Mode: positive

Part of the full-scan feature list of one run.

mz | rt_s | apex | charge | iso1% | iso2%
186.961 | 415 | 5.1e1 | - | - | -
155.002 | 415 | 2.8e1 | - | - | -
111.985 | 416 | 2.3e1 | - | - | -
113.965 | 418 | 7.7e1 | - | - | -
599.302 | 418 | 7.0e1 | - | - | -
115.965 | 418 | 2.2e1 | - | - | -
102.092 | 420 | 2.4e1 | - | - | -
112.016 | 421 | 4.2e1 | - | - | -
557.159 | 421 | 3.3e1 | - | - | -
600.311 | 422 | 2.9e1 | - | - | -
139.986 | 422 | 1.6e1 | - | - | -
111.983 | 422 | 3.0e1 | - | - | -
497.145 | 423 | 4.8e1 | - | - | -
100.509 | 423 | 2.4e1 | - | - | -
145.933 | 423 | 1.5e1 | - | - | -
158.001 | 424 | 1.5e1 | - | - | -
159.966 | 424 | 1.5e1 | - | - | -
333.091 | 425 | 3.3e1 | - | - | -
712.215 | 426 | 6.1e1 | - | - | -
1042.304 | 426 | 1.6e1 | - | - | -
692.353 | 427 | 2.6e1 | - | - | -
386.152 | 427 | 2.2e1 | - | - | -
909.286 | 427 | 2.0e1 | - | - | -
716.385 | 428 | 3.4e1 | - | - | -
307.086 | 428 | 5.7e1 | - | - | -
301.075 | 428 | 3.3e1 | - | - | -
186.961 | 429 | 3.3e1 | - | - | -
346.261 | 429 | 5.1e1 | - | - | -
196.143 | 429 | 4.5e1 | - | - | -
135.115 | 429 | 3.2e1 | - | - | -
107.084 | 429 | 1.7e1 | - | - | -
681.421 | 430 | 5.5e1 | - | - | -
235.171 | 430 | 5.5e1 | - | - | -
307.093 | 430 | 5.4e1 | - | - | -
387.151 | 430 | 3.9e1 | - | - | -
367.186 | 431 | 6.3e1 | - | - | -
708.372 | 431 | 6.1e1 | 1 | 52 | -
159.117 | 431 | 5.8e1 | - | - | -
360.276 | 431 | 5.7e1 | - | - | -
374.289 | 431 | 5.4e1 | - | - | -
311.227 | 431 | 4.8e1 | - | - | -
133.102 | 431 | 4.8e1 | - | - | -
594.286 | 431 | 4.2e1 | - | - | -
1091.507 | 431 | 3.8e1 | 1 | 87 | -
764.292 | 431 | 2.5e1 | - | - | -
150.136 | 431 | 1.9e1 | - | - | -
706.388 | 431 | 1.8e1 | - | - | -
257.193 | 431 | 7.2e1 | 1 | 20 | -
235.169 | 431 | 5.1e1 | - | - | -
1095.516 | 431 | 2.0e1 | - | - | -
488.339 | 431 | 1.7e1 | - | - | -
114.967 | 432 | 1.5e1 | - | - | -
557.173 | 433 | 3.2e1 | - | - | -
497.148 | 434 | 4.1e1 | - | - | -
331.086 | 434 | 3.4e1 | - | - | -
315.237 | 434 | 1.8e1 | - | - | -
102.092 | 434 | 2.2e1 | - | - | -
115.968 | 434 | 2.1e1 | - | - | -
186.957 | 435 | 5.1e1 | - | - | -
112.014 | 436 | 4.3e1 | - | - | -
529.164 | 437 | 2.3e1 | - | - | -
128.954 | 439 | 6.5e1 | - | - | -
112.961 | 440 | 1.8e1 | - | - | -
182.981 | 440 | 2.8e1 | - | - | -
111.983 | 441 | 3.0e1 | - | - | -
241.886 | 441 | 1.8e1 | - | - | -
158.002 | 442 | 1.5e1 | - | - | -
128.953 | 443 | 5.8e1 | - | - | -
154.997 | 443 | 2.9e1 | - | - | -
102.090 | 444 | 2.1e1 | - | - | -
114.967 | 444 | 1.9e1 | - | - | -
186.960 | 444 | 5.1e1 | - | - | -
396.223 | 445 | 3.1e1 | - | - | -
130.969 | 445 | 5.3e1 | - | - | -
169.981 | 446 | 1.7e1 | - | - | -
159.966 | 446 | 1.5e1 | - | - | -
110.017 | 447 | 2.8e1 | - | - | -
130.969 | 451 | 5.8e1 | - | - | -
308.096 | 452 | 1.9e1 | - | - | -
165.127 | 452 | 5.9e1 | - | - | -
362.299 | 452 | 4.1e1 | - | - | -
386.168 | 452 | 1.8e1 | - | - | -
768.325 | 452 | 1.8e1 | - | - | -
165.124 | 453 | 7.2e1 | - | - | -
147.118 | 453 | 6.9e1 | 1 | 15 | -
367.153 | 453 | 3.1e1 | - | - | -
613.299 | 453 | 7.0e1 | - | - | -
615.301 | 453 | 4.5e1 | - | - | -
253.077 | 453 | 2.2e1 | - | - | -
388.165 | 453 | 1.6e1 | - | - | -
150.138 | 455 | 1.8e1 | - | - | -
214.148 | 455 | 1.6e1 | - | - | -
389.163 | 456 | 3.5e1 | - | - | -
712.398 | 456 | 6.0e1 | 1 | 70 | -
489.360 | 457 | 5.1e1 | - | - | -
362.292 | 457 | 4.5e1 | - | - | -
313.243 | 457 | 3.1e1 | - | - | -
388.174 | 457 | 2.5e1 | - | - | -
684.465 | 457 | 2.0e1 | - | - | -
159.115 | 457 | 6.9e1 | - | - | -
348.277 | 457 | 5.7e1 | - | - | -
685.452 | 457 | 5.6e1 | - | - | -
1097.550 | 457 | 4.9e1 | 1 | 83 | -
376.307 | 457 | 4.5e1 | - | - | -
171.104 | 457 | 2.7e1 | - | - | -
725.393 | 457 | 1.6e1 | - | - | -
159.119 | 458 | 6.6e1 | - | - | -
133.102 | 458 | 5.6e1 | - | - | -
389.170 | 458 | 3.4e1 | - | - | -
597.319 | 458 | 2.9e1 | - | - | -
481.322 | 458 | 2.9e1 | - | - | -
107.084 | 458 | 2.3e1 | - | - | -
661.474 | 458 | 1.7e1 | - | - | -
589.448 | 458 | 1.5e1 | - | - | -
135.117 | 458 | 5.4e1 | - | - | -
569.365 | 458 | 2.6e1 | - | - | -
165.128 | 458 | 2.5e1 | - | - | -
301.253 | 458 | 2.4e1 | - | - | -
121.103 | 458 | 2.1e1 | - | - | -
1461.325 | 458 | 1.7e1 | - | - | -
105.070 | 459 | 2.8e1 | - | - | -
603.322 | 459 | 3.4e1 | - | - | -
496.219 | 460 | 3.5e1 | - | - | -
100.510 | 460 | 1.5e1 | - | - | -
128.954 | 461 | 3.7e1 | - | - | -
121.104 | 461 | 2.9e1 | - | - | -
239.071 | 462 | 3.4e1 | - | - | -
280.100 | 462 | 2.6e1 | - | - | -
215.165 | 462 | 1.9e1 | - | - | -
270.090 | 462 | 4.7e1 | - | - | -
751.319 | 462 | 1.8e1 | - | - | -
137.092 | 462 | 1.5e1 | - | - | -
137.131 | 463 | 6.1e1 | - | - | -
273.080 | 463 | 6.0e1 | - | - | -
480.238 | 463 | 4.4e1 | - | - | -
452.216 | 463 | 3.2e1 | - | - | -
267.104 | 463 | 3.0e1 | - | - | -
162.136 | 464 | 7.1e1 | - | - | -
119.086 | 464 | 6.2e1 | - | - | -
749.304 | 464 | 5.6e1 | - | - | -
273.087 | 464 | 5.6e1 | - | - | -
453.268 | 464 | 4.6e1 | - | - | -
452.224 | 464 | 4.2e1 | - | - | -
752.326 | 464 | 4.1e1 | - | - | -
121.099 | 464 | 2.9e1 | - | - | -
123.080 | 464 | 1.5e1 | - | - | -
167.144 | 464 | 1.5e1 | - | - | -
186.954 | 465 | 3.8e1 | - | - | -
139.984 | 466 | 2.0e1 | - | - | -
115.966 | 468 | 2.2e1 | - | - | -
169.980 | 468 | 1.9e1 | - | - | -
169.974 | 468 | 1.7e1 | - | - | -
128.951 | 469 | 5.6e1 | - | - | -
201.008 | 469 | 2.3e1 | - | - | -
241.882 | 469 | 1.6e1 | - | - | -
102.092 | 471 | 2.5e1 | - | - | -
111.981 | 471 | 3.0e1 | - | - | -
257.227 | 472 | 5.1e1 | - | - | -
113.966 | 474 | 7.5e1 | - | - | -
130.967 | 474 | 6.6e1 | - | - | -
299.239 | 474 | 2.4e1 | - | - | -
201.005 | 474 | 2.3e1 | - | - | -
607.299 | 475 | 3.5e1 | - | - | -
100.509 | 475 | 2.6e1 | - | - | -
186.957 | 476 | 5.1e1 | - | - | -
547.294 | 476 | 2.8e1 | - | - | -
505.284 | 476 | 3.8e1 | - | - | -
682.283 | 477 | 2.8e1 | 1 | 36 | -
114.968 | 477 | 1.6e1 | - | - | -
249.061 | 477 | 1.6e1 | - | - | -
257.227 | 478 | 7.7e1 | - | - | -
679.265 | 478 | 3.2e1 | - | - | -
682.272 | 478 | 3.0e1 | - | - | -
641.255 | 478 | 2.9e1 | - | - | -
139.984 | 478 | 2.4e1 | - | - | -
258.227 | 478 | 2.2e1 | - | - | -
680.260 | 478 | 4.7e1 | - | - | -
283.243 | 479 | 6.3e1 | - | - | -
312.121 | 479 | 2.1e1 | - | - | -
513.284 | 479 | 4.3e1 | - | - | -
636.227 | 479 | 4.2e1 | - | - | -
565.298 | 479 | 2.1e1 | - | - | -
566.300 | 480 | 2.1e1 | - | - | -
169.980 | 480 | 1.5e1 | - | - | -
547.286 | 480 | 5.1e1 | - | - | -
511.278 | 480 | 2.0e1 | - | - | -
139.989 | 480 | 1.9e1 | - | - | -
548.299 | 480 | 1.7e1 | - | - | -
299.238 | 481 | 4.2e1 | - | - | -
110.018 | 481 | 3.1e1 | - | - | -
130.969 | 482 | 5.5e1 | - | - | -
182.982 | 483 | 2.7e1 | - | - | -
111.519 | 483 | 1.5e1 | - | - | -
201.010 | 484 | 2.7e1 | - | - | -
102.092 | 484 | 1.6e1 | - | - | -
111.982 | 484 | 2.6e1 | - | - | -
139.988 | 487 | 2.7e1 | - | - | -
241.882 | 487 | 2.0e1 | - | - | -
154.991 | 488 | 3.1e1 | - | - | -
169.981 | 489 | 1.7e1 | - | - | -
114.972 | 490 | 1.5e1 | - | - | -
186.960 | 491 | 5.6e1 | - | - | -
171.992 | 491 | 1.5e1 | - | - | -
110.019 | 493 | 3.5e1 | - | - | -
111.985 | 494 | 3.2e1 | - | - | -
186.955 | 495 | 3.9e1 | - | - | -
159.970 | 496 | 1.7e1 | - | - | -
228.196 | 496 | 3.2e1 | - | - | -
128.953 | 497 | 6.9e1 | - | - | -
145.939 | 497 | 2.0e1 | - | - | -
111.519 | 497 | 1.7e1 | - | - | -
139.987 | 498 | 3.1e1 | - | - | -
186.959 | 500 | 5.7e1 | - | - | -
184.985 | 501 | 1.5e1 | - | - | -
182.986 | 503 | 2.9e1 | - | - | -
158.005 | 503 | 1.7e1 | - | - | -
169.975 | 503 | 1.5e1 | - | - | -
258.896 | 505 | 1.5e1 | - | - | -
201.009 | 506 | 1.9e1 | - | - | -
636.226 | 508 | 1.9e1 | - | - | -
169.974 | 509 | 1.6e1 | - | - | -
112.959 | 509 | 2.4e1 | - | - | -
111.519 | 509 | 2.0e1 | - | - | -
102.088 | 510 | 1.4e1 | - | - | -
169.980 | 511 | 1.9e1 | - | - | -
111.984 | 512 | 2.8e1 | - | - | -
130.967 | 513 | 6.6e1 | - | - | -
102.093 | 514 | 1.5e1 | - | - | -
111.982 | 516 | 3.0e1 | - | - | -
154.993 | 517 | 3.0e1 | - | - | -
159.968 | 517 | 1.5e1 | - | - | -
158.005 | 518 | 1.5e1 | - | - | -
241.883 | 519 | 1.8e1 | - | - | -
171.995 | 520 | 1.4e1 | - | - | -
265.109 | 521 | 1.7e1 | - | - | -
182.981 | 523 | 2.9e1 | - | - | -
201.012 | 524 | 1.6e1 | - | - | -
115.967 | 525 | 2.5e1 | - | - | -
186.958 | 527 | 5.5e1 | - | - | -
114.971 | 527 | 1.9e1 | - | - | -
142.957 | 527 | 1.5e1 | - | - | -
112.016 | 527 | 5.7e1 | - | - | -
112.519 | 528 | 1.7e1 | - | - | -
241.887 | 529 | 2.0e1 | - | - | -
186.959 | 529 | 5.4e1 | - | - | -
201.008 | 529 | 2.1e1 | - | - | -
113.018 | 531 | 1.6e1 | - | - | -
159.972 | 532 | 1.4e1 | - | - | -
145.927 | 535 | 2.2e1 | - | - | -
154.999 | 535 | 2.4e1 | - | - | -
111.983 | 536 | 3.2e1 | - | - | -
275.203 | 536 | 2.2e1 | - | - | -
182.985 | 537 | 1.9e1 | - | - | -
288.285 | 537 | 1.7e1 | - | - | -
169.980 | 538 | 1.7e1 | - | - | -
111.521 | 539 | 2.2e1 | - | - | -
281.108 | 540 | 2.2e1 | - | - | -
466.227 | 541 | 6.7e1 | - | - | -
486.103 | 541 | 3.6e1 | - | - | -
201.002 | 541 | 1.8e1 | - | - | -
419.220 | 542 | 2.6e1 | - | - | -
410.162 | 543 | 1.9e1 | - | - | -
110.019 | 543 | 3.9e1 | - | - | -
145.937 | 543 | 1.5e1 | - | - | -
241.885 | 544 | 2.3e1 | - | - | -
267.122 | 545 | 4.3e1 | - | - | -
154.999 | 546 | 2.7e1 | - | - | -
143.963 | 547 | 1.9e1 | - | - | -
171.992 | 547 | 1.6e1 | - | - | -
491.107 | 547 | 1.6e1 | - | - | -
488.264 | 548 | 3.3e1 | - | - | -
796.333 | 548 | 2.1e1 | - | - | -
147.064 | 548 | 1.6e1 | - | - | -
405.221 | 548 | 4.5e1 | - | - | -
425.145 | 548 | 4.1e1 | - | - | -
487.109 | 548 | 3.6e1 | - | - | -
790.380 | 549 | 7.6e1 | 1 | 44 | -
281.105 | 549 | 4.7e1 | - | - | -
366.043 | 549 | 3.3e1 | - | - | -
147.071 | 549 | 2.0e1 | - | - | -
440.101 | 549 | 1.9e1 | - | - | -
129.055 | 549 | 1.7e1 | - | - | -
486.102 | 549 | 6.4e1 | - | - | -
795.335 | 549 | 4.6e1 | - | - | -
369.175 | 549 | 3.8e1 | - | - | -
419.232 | 549 | 3.7e1 | - | - | -
102.093 | 549 | 2.0e1 | - | - | -
323.045 | 549 | 1.4e1 | - | - | -
288.290 | 550 | 3.5e1 | - | - | -
139.989 | 551 | 2.6e1 | - | - | -
111.524 | 553 | 1.6e1 | - | - | -
186.961 | 555 | 5.4e1 | - | - | -
182.990 | 556 | 2.5e1 | - | - | -
145.938 | 556 | 1.6e1 | - | - | -
111.520 | 557 | 2.1e1 | - | - | -
184.981 | 557 | 1.7e1 | - | - | -
115.965 | 558 | 3.3e1 | - | - | -
241.885 | 558 | 2.0e1 | - | - | -
143.959 | 559 | 1.6e1 | - | - | -
154.999 | 561 | 2.6e1 | - | - | -
128.953 | 562 | 5.6e1 | - | - | -
169.981 | 562 | 2.2e1 | - | - | -
139.992 | 563 | 3.4e1 | - | - | -
241.885 | 565 | 2.6e1 | - | - | -
115.966 | 565 | 2.5e1 | - | - | -
113.014 | 565 | 2.0e1 | - | - | -
184.984 | 566 | 1.8e1 | - | - | -
112.960 | 566 | 1.8e1 | - | - | -
154.995 | 566 | 3.3e1 | - | - | -
112.517 | 566 | 1.6e1 | - | - | -
186.960 | 567 | 5.0e1 | - | - | -
201.008 | 567 | 1.9e1 | - | - | -
182.986 | 568 | 2.7e1 | - | - | -
186.962 | 570 | 5.3e1 | - | - | -
316.292 | 572 | 2.2e1 | - | - | -
159.966 | 572 | 1.6e1 | - | - | -
139.985 | 573 | 4.2e1 | - | - | -
186.959 | 575 | 5.0e1 | - | - | -
139.990 | 576 | 3.3e1 | - | - | -
145.931 | 579 | 1.6e1 | - | - | -
143.960 | 579 | 1.6e1 | - | - | -
143.965 | 580 | 2.2e1 | - | - | -
130.967 | 582 | 4.6e1 | - | - | -
241.888 | 582 | 2.1e1 | - | - | -
102.093 | 582 | 1.7e1 | - | - | -
201.009 | 584 | 1.7e1 | - | - | -
130.968 | 584 | 5.7e1 | - | - | -
139.986 | 586 | 2.9e1 | - | - | -
117.962 | 586 | 1.7e1 | - | - | -
111.520 | 588 | 3.1e1 | - | - | -
143.960 | 591 | 2.3e1 | - | - | -
139.992 | 593 | 3.0e1 | - | - | -
111.983 | 593 | 2.9e1 | - | - | -
113.017 | 593 | 2.0e1 | - | - | -
186.960 | 594 | 5.3e1 | - | - | -
183.084 | 595 | 5.2e1 | - | - | -
241.888 | 595 | 2.2e1 | - | - | -
169.975 | 595 | 2.4e1 | - | - | -
115.966 | 596 | 2.5e1 | - | - | -
158.009 | 598 | 1.5e1 | - | - | -
100.509 | 599 | 3.6e1 | - | - | -
130.969 | 600 | 4.6e1 | - | - | -
112.519 | 600 | 1.7e1 | - | - | -
115.968 | 601 | 2.8e1 | 1 | 11 | -
460.277 | 601 | 2.6e1 | - | - | -
145.955 | 601 | 1.6e1 | - | - | -
154.995 | 602 | 3.1e1 | - | - | -
186.958 | 603 | 4.3e1 | - | - | -
158.003 | 603 | 1.5e1 | - | - | -
115.964 | 603 | 2.8e1 | - | - | -
100.507 | 603 | 2.4e1 | - | - | -
143.956 | 604 | 1.6e1 | - | - | -
416.212 | 605 | 2.3e1 | - | - | -
446.254 | 606 | 3.1e1 | - | - | -
460.270 | 606 | 5.0e1 | - | - | -
140.995 | 606 | 1.5e1 | - | - | -
516.303 | 607 | 1.5e1 | - | - | -
318.304 | 607 | 4.4e1 | - | - | -
416.222 | 607 | 2.4e1 | - | - | -
128.952 | 608 | 4.8e1 | - | - | -
154.995 | 608 | 3.2e1 | - | - | -
130.966 | 609 | 3.4e1 | - | - | -
110.018 | 610 | 4.2e1 | - | - | -
139.990 | 611 | 2.8e1 | - | - | -
241.885 | 611 | 2.4e1 | - | - | -
297.250 | 611 | 1.8e1 | - | - | -
135.119 | 611 | 3.5e1 | - | - | -
115.966 | 611 | 2.9e1 | - | - | -
258.896 | 611 | 1.5e1 | - | - | -
337.234 | 612 | 5.7e1 | - | - | -
346.299 | 612 | 5.1e1 | - | - | -
368.152 | 612 | 2.4e1 | - | - | -
337.241 | 613 | 5.2e1 | - | - | -
186.963 | 613 | 4.1e1 | - | - | -
154.992 | 613 | 2.4e1 | - | - | -
367.647 | 613 | 1.5e1 | - | - | -
135.115 | 613 | 2.6e1 | - | - | -
677.378 | 613 | 1.6e1 | - | - | -
360.312 | 614 | 5.6e1 | - | - | -
293.208 | 614 | 1.7e1 | - | - | -
111.985 | 615 | 2.0e1 | - | - | -
1032.522 | 615 | 1.8e1 | 1 | 51 | -
140.996 | 615 | 1.6e1 | - | - | -
297.239 | 615 | 1.6e1 | - | - | -
113.016 | 615 | 1.5e1 | - | - | -
182.981 | 616 | 3.0e1 | - | - | -
111.517 | 616 | 1.8e1 | - | - | -
366.648 | 616 | 1.7e1 | - | - | -
191.177 | 616 | 2.2e1 | - | - | -
143.955 | 618 | 2.3e1 | - | - | -
376.306 | 618 | 2.1e1 | - | - | -
660.376 | 619 | 3.7e1 | - | - | -
498.314 | 619 | 3.2e1 | - | - | -
732.294 | 619 | 2.8e1 | - | - | -
515.322 | 619 | 2.6e1 | - | - | -
110.020 | 620 | 3.6e1 | - | - | -
201.007 | 620 | 1.8e1 | - | - | -
704.323 | 620 | 1.7e1 | - | - | -
261.223 | 620 | 5.3e1 | - | - | -
677.375 | 620 | 3.3e1 | 1 | 39 | -
